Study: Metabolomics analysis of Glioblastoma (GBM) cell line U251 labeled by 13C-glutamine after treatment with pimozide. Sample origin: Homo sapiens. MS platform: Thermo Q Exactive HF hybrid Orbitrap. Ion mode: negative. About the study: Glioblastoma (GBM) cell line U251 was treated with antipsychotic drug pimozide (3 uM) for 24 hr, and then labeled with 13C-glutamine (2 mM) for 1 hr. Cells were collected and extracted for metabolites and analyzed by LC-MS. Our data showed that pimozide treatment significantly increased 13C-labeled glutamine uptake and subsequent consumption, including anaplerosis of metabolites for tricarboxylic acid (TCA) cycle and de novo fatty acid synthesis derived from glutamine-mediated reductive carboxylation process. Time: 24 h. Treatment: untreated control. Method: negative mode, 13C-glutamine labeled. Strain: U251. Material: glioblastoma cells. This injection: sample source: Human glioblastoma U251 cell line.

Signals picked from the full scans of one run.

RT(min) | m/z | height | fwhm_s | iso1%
4.89 | 252.087 | 5.8e5 | 2 | 12
4.89 | 181.051 | 4.8e5 | 2 | 11
4.89 | 216.944 | 8.2e5 | 2 | 14
4.89 | 220.958 | 3.5e5 | 2 | -
4.89 | 279.857 | 2.0e5 | 2 | -
4.90 | 73.029 | 4.6e5 | 2 | 5
4.90 | 277.860 | 2.2e5 | 2 | -
4.90 | 99.009 | 1.8e5 | 2 | -
4.90 | 509.288 | 2.2e5 | 3 | 27
4.90 | 199.942 | 1.7e5 | 2 | -
4.90 | 142.051 | 1.7e5 | 6 | -
4.91 | 145.992 | 1.4e6 | 3 | 4
4.91 | 126.936 | 6.5e5 | 2 | -
4.91 | 128.933 | 4.6e5 | 2 | -
4.91 | 171.947 | 1.6e5 | 5 | -
4.91 | 306.833 | 4.4e5 | 3 | 8
4.91 | 245.916 | 2.8e5 | 3 | 16
4.91 | 310.827 | 1.6e5 | 3 | -
4.91 | 82.946 | 1.6e5 | 2 | -
4.91 | 75.009 | 1.5e6 | 3 | -
4.91 | 144.030 | 3.7e5 | 7 | 5
4.92 | 128.010 | 2.3e5 | 12 | -
4.92 | 179.841 | 2.2e5 | 24 | -
4.93 | 126.905 | 3.5e5 | 2 | -
4.93 | 222.830 | 1.8e5 | 8 | -
4.93 | 224.827 | 1.7e5 | 8 | -
4.94 | 146.966 | 3.5e5 | 8 | -
4.94 | 155.866 | 7.0e5 | 27 | -
4.94 | 153.869 | 1.1e6 | 26 | -
4.95 | 181.838 | 1.9e5 | 23 | -
4.95 | 153.981 | 7.7e5 | 2 | -
4.96 | 261.070 | 2.9e5 | 3 | -
4.97 | 175.025 | 1.8e5 | 5 | -
4.97 | 160.007 | 1.7e5 | 3 | -
4.97 | 216.087 | 9.6e5 | 2 | 9
4.97 | 204.087 | 4.6e5 | 2 | 9
4.98 | 203.002 | 5.2e5 | 2 | 10
4.98 | 317.830 | 2.7e5 | 11 | -
4.98 | 175.061 | 1.5e5 | 4 | -
4.99 | 82.954 | 2.4e5 | 2 | -
5.00 | 285.910 | 2.9e5 | 3 | 9
5.00 | 260.970 | 2.8e5 | 3 | 16
5.00 | 321.887 | 2.5e5 | 3 | 7
5.00 | 215.973 | 1.6e5 | 5 | 9
5.01 | 99.045 | 2.7e5 | 3 | -
5.01 | 157.931 | 2.2e5 | 3 | 13
5.01 | 221.842 | 1.9e5 | 16 | -
5.01 | 243.967 | 1.9e5 | 3 | -
5.03 | 94.995 | 2.9e5 | 13 | -
5.04 | 251.951 | 2.7e5 | 3 | -
5.04 | 295.890 | 7.6e5 | 4 | -
5.04 | 132.049 | 2.9e5 | 4 | -
5.04 | 297.887 | 2.5e5 | 3 | -
5.04 | 131.045 | 1.7e5 | 4 | -
5.04 | 232.977 | 4.9e5 | 4 | -
5.05 | 201.039 | 2.6e5 | 4 | -
5.05 | 129.039 | 2.4e5 | 4 | 16
5.05 | 293.894 | 8.6e5 | 4 | -
5.05 | 162.839 | 3.9e5 | 14 | -
5.05 | 288.876 | 3.7e5 | 4 | 5
5.05 | 480.309 | 2.6e5 | 2 | 24
5.05 | 202.997 | 2.5e5 | 8 | -
5.05 | 177.903 | 2.4e5 | 12 | -
5.05 | 227.960 | 2.1e5 | 4 | -
5.05 | 171.009 | 1.8e5 | 15 | -
5.05 | 353.904 | 1.8e5 | 4 | -
5.06 | 213.880 | 6.8e5 | 12 | -
5.06 | 169.834 | 5.8e5 | 12 | -
5.06 | 160.842 | 4.3e5 | 12 | -
5.06 | 167.837 | 4.1e5 | 13 | -
5.06 | 171.831 | 3.0e5 | 12 | -
5.06 | 258.818 | 4.0e5 | 16 | -
5.06 | 253.826 | 3.8e5 | 16 | -
5.06 | 215.876 | 3.1e5 | 12 | -
5.07 | 315.833 | 3.5e5 | 11 | -
5.07 | 219.845 | 3.1e5 | 16 | -
5.07 | 256.822 | 4.3e5 | 16 | -
5.08 | 261.812 | 2.7e5 | 15 | -
5.09 | 146.046 | 1.4e6 | 3 | 6
5.09 | 236.060 | 2.5e5 | 4 | 7
5.11 | 196.853 | 2.3e5 | 4 | -
5.11 | 160.061 | 9.1e5 | 3 | 7
5.11 | 282.841 | 4.8e5 | 4 | -
5.11 | 284.837 | 3.3e5 | 4 | -
5.11 | 194.856 | 2.2e5 | 4 | -
5.12 | 222.830 | 1.0e6 | 3 | -
5.12 | 353.048 | 1.1e6 | 2 | 23
5.12 | 224.827 | 9.4e5 | 3 | -
5.12 | 226.824 | 3.2e5 | 3 | -
5.12 | 118.900 | 1.5e5 | 4 | -
5.12 | 150.889 | 3.1e5 | 3 | -
5.12 | 210.007 | 2.1e5 | 5 | -
5.12 | 137.892 | 1.5e5 | 23 | -
5.13 | 214.880 | 7.7e5 | 3 | -
5.13 | 247.891 | 5.2e5 | 2 | -
5.13 | 221.874 | 4.2e5 | 2 | -
5.13 | 249.848 | 3.4e5 | 2 | -
5.13 | 216.878 | 3.1e5 | 3 | -
5.13 | 244.896 | 2.4e5 | 2 | -
5.13 | 251.845 | 2.0e5 | 2 | -
